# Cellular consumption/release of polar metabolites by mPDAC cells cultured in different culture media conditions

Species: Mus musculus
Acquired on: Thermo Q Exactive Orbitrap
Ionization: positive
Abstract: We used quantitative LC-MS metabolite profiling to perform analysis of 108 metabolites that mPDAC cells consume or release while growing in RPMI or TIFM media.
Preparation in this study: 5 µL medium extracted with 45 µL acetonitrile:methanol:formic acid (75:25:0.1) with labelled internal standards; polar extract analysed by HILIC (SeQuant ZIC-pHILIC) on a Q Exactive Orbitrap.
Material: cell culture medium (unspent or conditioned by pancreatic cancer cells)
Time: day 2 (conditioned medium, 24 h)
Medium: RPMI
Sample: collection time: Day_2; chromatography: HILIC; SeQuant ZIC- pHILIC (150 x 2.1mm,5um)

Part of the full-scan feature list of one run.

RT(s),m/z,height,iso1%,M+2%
607,136.097,6.8e4,-,-
608,219.077,5.6e5,-,-
608,179.084,3.4e5,-,-
608,177.025,2.6e5,-,-
608,200.165,1.3e5,-,-
608,229.119,1.3e5,-,-
608,201.124,1.1e5,-,-
608,172.097,1.1e5,-,-
608,307.027,7.4e4,-,-
609,339.346,3.9e5,-,-
609,91.058,3.3e5,-,-
609,163.080,1.1e5,-,-
609,279.160,7.7e4,-,-
610,90.074,3.3e5,-,-
610,86.060,3.3e5,-,-
610,128.954,2.3e5,-,-
610,280.166,1.8e5,-,-
610,87.044,1.7e5,-,-
610,191.041,1.6e5,-,-
610,299.115,1.3e5,-,-
610,139.051,1.0e5,-,-
610,111.056,7.3e4,-,-
610,201.160,7.1e4,-,-
610,176.483,6.6e4,-,-
612,107.081,2.0e5,-,-
612,74.060,1.6e5,-,-
612,300.203,9.6e4,-,-
612,163.094,8.7e4,-,-
613,227.125,5.2e5,-,-
613,332.186,1.4e5,-,-
613,204.112,1.4e5,-,-
613,226.181,1.2e5,-,-
613,335.057,1.1e5,-,-
613,129.055,1.1e5,-,-
613,170.129,1.0e5,-,-
614,248.135,2.4e5,-,-
614,286.153,2.3e5,-,-
614,210.098,1.9e5,-,-
614,129.103,1.0e5,-,-
614,370.220,7.9e4,-,-
